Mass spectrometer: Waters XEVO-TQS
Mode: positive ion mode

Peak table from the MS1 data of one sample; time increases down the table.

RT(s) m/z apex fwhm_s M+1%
452 629.258 4.0e7 12 -
454 584.059 8.6e7 16 -
454 584.571 8.0e7 16 -
454 584.635 7.7e7 14 -
454 583.995 7.7e7 16 -
454 584.699 6.9e7 14 -
454 584.763 6.2e7 12 -
454 584.827 6.0e7 10 -
454 584.891 5.1e7 10 -
454 583.867 5.1e7 10 -
454 584.955 4.9e7 10 -
454 585.019 4.1e7 10 -
454 585.211 3.4e7 8 -
456 584.251 8.4e7 18 -
456 584.123 8.4e7 16 -
456 540.012 8.4e7 12 -
456 540.588 7.9e7 12 -
456 539.948 7.0e7 12 -
456 540.716 6.5e7 12 -
456 540.780 6.2e7 12 -
456 583.931 5.9e7 16 -
456 540.844 5.6e7 10 -
456 540.908 5.4e7 8 -
456 540.972 4.3e7 8 -
456 541.036 4.1e7 8 -
456 585.147 3.7e7 10 -
456 585.275 3.4e7 8 -
458 496.284 8.5e7 10 -
458 496.348 8.3e7 12 -
458 496.220 7.8e7 12 -
458 496.477 7.8e7 12 -
458 496.412 7.7e7 10 -
458 540.652 7.5e7 18 -
458 496.605 7.4e7 8 -
458 496.156 7.2e7 10 -
458 496.092 6.7e7 10 -
458 496.028 6.7e7 10 -
458 496.541 6.6e7 8 -
458 495.964 6.5e7 8 -
458 496.669 5.8e7 8 -
458 496.733 5.7e7 10 -
458 495.900 5.6e7 8 -
458 539.884 5.3e7 10 -
460 730.408 5.6e7 8 -
462 686.427 6.6e7 10 -
462 686.299 6.5e7 10 -
462 686.491 6.4e7 10 -
462 686.555 6.2e7 8 -
462 686.363 6.0e7 10 -
462 686.619 5.9e7 10 -
462 686.235 5.8e7 10 -
462 686.683 5.5e7 8 -
462 686.171 5.4e7 10 -
462 686.043 5.0e7 8 -
464 642.382 7.2e7 12 -
464 642.318 7.2e7 12 -
464 642.446 7.0e7 14 -
464 642.510 7.0e7 10 -
464 642.254 7.0e7 10 -
464 642.638 6.6e7 10 -
464 642.190 6.5e7 10 -
464 642.574 6.4e7 14 -
464 642.702 6.4e7 10 -
464 642.126 6.1e7 14 -
464 642.062 5.9e7 10 -
464 641.998 5.4e7 10 -
464 642.766 5.3e7 10 -
464 642.830 4.9e7 10 -
464 642.894 4.5e7 10 -
464 642.958 4.4e7 8 -
466 598.528 8.4e7 10 -
466 598.464 8.3e7 12 -
466 598.592 8.3e7 10 -
466 598.336 8.1e7 14 -
466 598.400 8.1e7 12 -
466 598.272 8.0e7 12 -
466 598.208 7.3e7 10 -
466 598.080 6.6e7 10 -
466 598.784 6.6e7 8 -
466 598.144 6.4e7 10 -
466 598.016 6.4e7 10 -
466 598.656 6.2e7 10 -
466 598.720 6.1e7 10 -
466 597.952 5.8e7 10 -
466 598.848 5.5e7 10 -
466 598.976 4.4e7 10 -
466 832.326 3.9e7 16 -
466 832.262 3.6e7 20 -
466 832.646 3.1e7 12 -
468 554.289 6.9e7 10 -
468 554.097 6.9e7 8 -
468 554.481 6.8e7 12 -
468 554.417 6.7e7 10 -
468 554.353 6.6e7 10 -
468 554.225 6.5e7 14 -
468 554.033 6.4e7 8 -
468 554.161 6.3e7 12 -
468 554.545 6.3e7 10 -
468 554.673 5.7e7 10 -
468 554.609 5.5e7 10 -
468 553.969 5.4e7 10 -
468 554.801 4.3e7 8 -
468 553.905 4.3e7 8 -
468 554.865 3.7e7 8 -
468 832.582 3.3e7 18 -
468 788.921 3.2e7 14 -
468 789.049 3.1e7 8 -
470 744.813 4.5e7 8 -
470 744.749 4.4e7 12 -
470 744.877 3.9e7 8 -
470 744.941 3.7e7 16 -
470 745.069 3.4e7 8 -
472 700.768 4.8e7 29 -
472 510.306 4.4e7 10 -
472 701.024 4.4e7 20 -
472 510.370 4.3e7 10 -
472 510.242 4.3e7 10 -
472 510.498 4.3e7 10 -
472 510.434 4.2e7 10 -
472 510.113 4.1e7 10 -
472 510.562 4.0e7 8 -
472 700.896 4.0e7 29 -
472 510.177 4.0e7 8 -
472 510.049 3.9e7 10 -
472 509.985 3.9e7 8 -
472 701.088 3.5e7 10 -
472 788.857 3.4e7 8 -
472 701.216 3.4e7 12 -
472 699.871 3.3e7 29 -
472 701.280 3.3e7 8 -
472 701.152 3.3e7 10 -
472 701.344 2.9e7 10 -
472 743.916 2.6e7 16 -
476 612.100 4.5e7 27 -
476 612.036 4.0e7 27 -
476 611.972 3.7e7 24 -
476 612.932 3.5e7 8 -
476 612.804 3.5e7 12 -
478 612.548 5.0e7 27 -
478 612.612 4.4e7 22 -
478 612.740 3.9e7 8 -
478 612.676 3.7e7 12 -
480 568.374 4.0e7 14 -
480 568.246 3.9e7 20 -
480 568.438 3.5e7 8 -
480 568.182 3.4e7 10 -
480 568.630 3.4e7 8 -
480 568.566 3.4e7 10 -
480 568.118 3.3e7 12 -
480 611.908 3.1e7 10 -
480 568.054 3.0e7 14 -
480 568.694 2.9e7 10 -
482 568.310 3.8e7 16 -
482 568.502 3.4e7 10 -
482 567.990 3.0e7 16 -
484 567.926 2.8e7 8 -
484 629.066 2.6e7 16 -
484 551.792 2.6e7 18 -
486 415.357 5.0e7 20 -
486 416.958 4.6e7 12 -
486 417.022 4.3e7 27 -
488 251.443 4.3e7 24 -
488 253.492 3.4e7 22 -
488 278.593 3.4e7 31 -
490 253.876 5.7e7 41 -
490 254.068 5.6e7 37 -
490 253.812 5.4e7 37 -
490 253.940 5.3e7 39 -
490 253.748 4.9e7 37 -
490 254.197 4.7e7 37 -
490 253.684 4.3e7 39 -
490 252.404 4.3e7 29 -
490 253.620 4.3e7 29 -
490 254.261 4.1e7 29 -
490 253.556 3.8e7 29 -
490 565.493 3.6e7 16 -
490 565.621 3.4e7 24 -
490 565.365 3.4e7 16 -
490 254.325 3.4e7 27 -
490 565.685 3.4e7 16 -
490 565.557 3.2e7 16 -
490 565.173 3.1e7 16 -
490 584.635 3.0e7 20 -
490 565.237 2.9e7 14 -
490 776.758 2.6e7 20 -
492 805.502 3.9e7 59 -
492 761.522 3.0e7 37 -
495 565.301 3.6e7 16 -
495 565.429 3.4e7 16 -
495 659.219 3.1e7 27 -
495 565.749 2.9e7 10 -
497 278.913 6.2e7 71 -
497 279.041 6.0e7 63 -
497 279.233 5.9e7 65 -
497 278.849 5.5e7 63 -
497 278.785 5.1e7 92 -
497 278.721 4.6e7 59 -
497 279.361 4.2e7 57 -
497 278.657 4.1e7 43 -
497 849.482 3.7e7 27 -
